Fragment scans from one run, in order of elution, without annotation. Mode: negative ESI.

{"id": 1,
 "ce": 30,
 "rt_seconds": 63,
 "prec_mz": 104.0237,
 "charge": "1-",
 "masses": [56.723, 57.890, 69.657, 78.045, 79.303, 84.995],
 "heights": [92, 95, 98, 92, 97, 100]}

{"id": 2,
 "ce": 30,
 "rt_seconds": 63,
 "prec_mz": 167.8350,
 "masses": [132.866, 167.835],
 "heights": [100, 21]}

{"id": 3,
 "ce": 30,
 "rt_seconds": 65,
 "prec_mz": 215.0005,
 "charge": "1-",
 "masses": [62.070, 84.114, 135.044, 178.902],
 "heights": [4, 4, 100, 7]}

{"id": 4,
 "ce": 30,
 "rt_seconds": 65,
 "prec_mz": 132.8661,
 "masses": [61.853, 85.771, 108.986, 132.866],
 "heights": [2, 1, 2, 100]}

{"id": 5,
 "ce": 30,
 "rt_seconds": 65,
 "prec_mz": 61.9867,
 "masses": [61.987],
 "heights": [100]}

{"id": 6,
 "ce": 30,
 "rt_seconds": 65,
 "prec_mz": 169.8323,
 "masses": [132.866, 134.864, 169.832],
 "heights": [33, 100, 27]}

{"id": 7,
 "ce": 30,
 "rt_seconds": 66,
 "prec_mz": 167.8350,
 "masses": [132.866, 167.835],
 "heights": [100, 21]}

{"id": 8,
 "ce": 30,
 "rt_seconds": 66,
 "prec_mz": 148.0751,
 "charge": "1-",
 "masses": [58.270, 120.080, 148.075],
 "heights": [3, 16, 100]}

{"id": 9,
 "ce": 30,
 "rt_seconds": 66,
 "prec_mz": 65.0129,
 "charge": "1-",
 "masses": [54.520, 65.013],
 "heights": [1, 100]}

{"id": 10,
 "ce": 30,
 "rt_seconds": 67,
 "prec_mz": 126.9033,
 "masses": [126.881, 126.903],
 "heights": [1, 100]}

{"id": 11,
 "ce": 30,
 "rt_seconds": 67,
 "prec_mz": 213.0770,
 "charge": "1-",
 "masses": [60.922, 63.961, 64.969, 65.989, 69.945, 99.912, 125.005, 147.099, 149.115, 177.902, 197.990, 213.077],
 "heights": [1, 5, 14, 1, 1, 1, 1, 4, 9, 2, 4, 100]}

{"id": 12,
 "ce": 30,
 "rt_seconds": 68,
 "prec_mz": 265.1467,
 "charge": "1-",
 "masses": [96.958, 265.147],
 "heights": [38, 100]}

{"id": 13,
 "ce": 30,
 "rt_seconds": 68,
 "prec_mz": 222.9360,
 "masses": [126.903],
 "heights": [100]}

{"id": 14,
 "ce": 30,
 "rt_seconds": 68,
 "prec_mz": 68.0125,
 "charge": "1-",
 "masses": [50.002, 53.120, 63.487, 68.013],
 "heights": [85, 2, 2, 100]}

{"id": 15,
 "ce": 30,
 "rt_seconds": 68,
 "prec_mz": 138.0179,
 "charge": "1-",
 "masses": [59.059, 97.302, 108.020, 108.520, 135.263, 138.018],
 "heights": [3, 3, 35, 3, 3, 100]}

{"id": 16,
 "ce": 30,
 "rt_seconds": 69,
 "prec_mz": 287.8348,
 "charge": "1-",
 "masses": [57.974, 165.915, 229.859],
 "heights": [11, 5, 100]}

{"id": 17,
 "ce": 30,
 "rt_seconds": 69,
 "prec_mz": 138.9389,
 "masses": [53.546, 57.974, 66.977, 68.733, 77.605, 83.756, 103.447],
 "heights": [8, 100, 9, 7, 8, 7, 9]}

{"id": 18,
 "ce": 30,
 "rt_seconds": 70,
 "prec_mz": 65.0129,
 "masses": [58.175, 65.013],
 "heights": [1, 100]}

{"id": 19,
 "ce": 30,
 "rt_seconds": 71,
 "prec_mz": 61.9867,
 "masses": [61.987],
 "heights": [100]}

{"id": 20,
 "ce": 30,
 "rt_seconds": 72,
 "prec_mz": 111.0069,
 "masses": [51.628, 62.306, 83.012, 88.585, 100.246],
 "heights": [52, 56, 100, 54, 58]}

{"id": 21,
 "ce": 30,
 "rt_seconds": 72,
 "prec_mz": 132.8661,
 "masses": [66.464, 78.847, 88.353, 93.541, 100.429, 108.846, 132.866],
 "heights": [2, 2, 2, 2, 2, 2, 100]}

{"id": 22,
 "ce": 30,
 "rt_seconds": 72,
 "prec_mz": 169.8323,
 "masses": [132.866, 134.864, 169.833],
 "heights": [30, 100, 25]}

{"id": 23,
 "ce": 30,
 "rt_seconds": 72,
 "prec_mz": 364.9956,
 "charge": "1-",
 "masses": [285.039, 364.994],
 "heights": [100, 8]}

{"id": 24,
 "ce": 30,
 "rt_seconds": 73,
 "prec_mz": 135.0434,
 "masses": [125.133, 135.043],
 "heights": [3, 100]}

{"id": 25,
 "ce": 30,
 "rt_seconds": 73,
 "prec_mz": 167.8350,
 "masses": [78.917, 132.866, 167.835],
 "heights": [2, 100, 20]}

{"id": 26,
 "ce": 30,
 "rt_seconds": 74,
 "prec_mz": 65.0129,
 "masses": [64.005, 65.013],
 "heights": [2, 100]}

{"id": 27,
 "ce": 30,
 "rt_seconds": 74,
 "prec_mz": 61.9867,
 "masses": [61.987],
 "heights": [100]}

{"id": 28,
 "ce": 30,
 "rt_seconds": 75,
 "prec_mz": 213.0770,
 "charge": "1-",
 "masses": [63.961, 64.969, 93.052, 142.004, 147.098, 149.115, 177.902, 197.990, 206.096, 213.077],
 "heights": [4, 13, 1, 2, 3, 10, 4, 1, 1, 100]}

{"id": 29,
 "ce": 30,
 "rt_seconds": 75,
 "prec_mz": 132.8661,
 "masses": [50.956, 66.020, 79.979, 95.026, 122.958, 132.866],
 "heights": [1, 2, 1, 2, 2, 100]}

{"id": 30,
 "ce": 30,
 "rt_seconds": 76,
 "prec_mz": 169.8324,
 "masses": [85.039, 132.866, 134.864, 169.833],
 "heights": [2, 36, 100, 27]}

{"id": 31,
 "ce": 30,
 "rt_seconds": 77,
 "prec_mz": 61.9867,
 "masses": [61.987],
 "heights": [100]}

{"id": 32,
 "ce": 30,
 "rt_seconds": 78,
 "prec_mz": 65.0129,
 "masses": [64.005, 65.013],
 "heights": [2, 100]}

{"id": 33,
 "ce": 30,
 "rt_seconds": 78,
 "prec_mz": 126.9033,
 "masses": [126.874, 126.903, 126.926],
 "heights": [1, 100, 1]}

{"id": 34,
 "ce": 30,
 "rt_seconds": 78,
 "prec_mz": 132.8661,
 "masses": [52.014, 80.995, 81.258, 110.742, 132.866],
 "heights": [13, 14, 17, 14, 100]}

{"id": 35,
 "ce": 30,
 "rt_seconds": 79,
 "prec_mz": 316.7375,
 "masses": [126.903, 198.988, 316.737],
 "heights": [5, 1, 100]}

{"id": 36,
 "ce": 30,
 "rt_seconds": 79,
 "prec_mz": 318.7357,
 "masses": [126.903, 129.068, 200.986, 318.736],
 "heights": [6, 1, 1, 100]}

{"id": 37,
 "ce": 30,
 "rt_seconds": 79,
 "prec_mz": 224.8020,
 "masses": [71.569, 88.412, 97.930, 224.803],
 "heights": [17, 17, 82, 100]}

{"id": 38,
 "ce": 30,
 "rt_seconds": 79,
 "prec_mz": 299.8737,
 "masses": [126.903, 254.816],
 "heights": [100, 6]}

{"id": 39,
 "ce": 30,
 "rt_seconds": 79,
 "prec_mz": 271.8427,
 "masses": [126.903, 254.816, 271.843],
 "heights": [100, 10, 9]}

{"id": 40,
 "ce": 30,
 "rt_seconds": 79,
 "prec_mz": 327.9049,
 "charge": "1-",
 "masses": [126.903],
 "heights": [100]}

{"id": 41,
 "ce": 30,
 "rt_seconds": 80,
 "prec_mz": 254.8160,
 "masses": [126.903, 254.816],
 "heights": [100, 13]}

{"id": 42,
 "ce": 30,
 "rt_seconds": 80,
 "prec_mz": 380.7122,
 "masses": [126.903, 301.034, 380.712],
 "heights": [100, 3, 17]}

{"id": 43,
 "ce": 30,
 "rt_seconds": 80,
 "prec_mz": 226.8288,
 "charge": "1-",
 "masses": [99.924, 226.829],
 "heights": [35, 100]}

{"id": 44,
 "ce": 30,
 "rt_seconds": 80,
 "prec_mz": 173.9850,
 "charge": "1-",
 "masses": [94.028, 173.985],
 "heights": [100, 60]}

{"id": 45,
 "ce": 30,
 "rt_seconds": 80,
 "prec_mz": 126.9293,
 "masses": [126.881, 126.903, 126.927, 126.931],
 "heights": [1, 100, 1, 1]}

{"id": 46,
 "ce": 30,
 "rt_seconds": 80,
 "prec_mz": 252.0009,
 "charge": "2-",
 "masses": [79.956, 80.964, 111.636, 123.007, 124.015, 137.023, 175.681, 199.854, 202.964, 212.022, 212.524, 216.980, 252.001, 326.285, 424.044],
 "heights": [100, 8, 2, 13, 22, 12, 2, 4, 8, 74, 9, 32, 69, 2, 8]}

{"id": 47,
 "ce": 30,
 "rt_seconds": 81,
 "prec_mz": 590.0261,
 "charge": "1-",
 "masses": [135.044, 161.023, 173.985, 335.076, 363.445, 414.967, 414.980, 415.032],
 "heights": [10, 18, 33, 75, 2, 3, 2, 100]}

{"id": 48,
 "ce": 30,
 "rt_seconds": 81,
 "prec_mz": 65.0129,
 "masses": [64.005, 65.013],
 "heights": [1, 100]}

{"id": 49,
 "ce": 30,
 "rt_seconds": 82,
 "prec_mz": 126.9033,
 "masses": [126.880, 126.903, 126.926],
 "heights": [1, 100, 1]}

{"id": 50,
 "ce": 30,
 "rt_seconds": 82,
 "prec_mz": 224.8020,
 "masses": [68.994, 112.984, 126.903, 142.006, 224.802],
 "heights": [7, 18, 18, 1, 100]}

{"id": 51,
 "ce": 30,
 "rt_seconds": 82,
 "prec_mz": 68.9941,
 "masses": [68.994],
 "heights": [100]}

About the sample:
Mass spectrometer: Thermo Q Exactive Plus Orbitrap
Method: HILIC, negative mode
Run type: pooled QC
Sample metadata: material: Jejunum
Dataset: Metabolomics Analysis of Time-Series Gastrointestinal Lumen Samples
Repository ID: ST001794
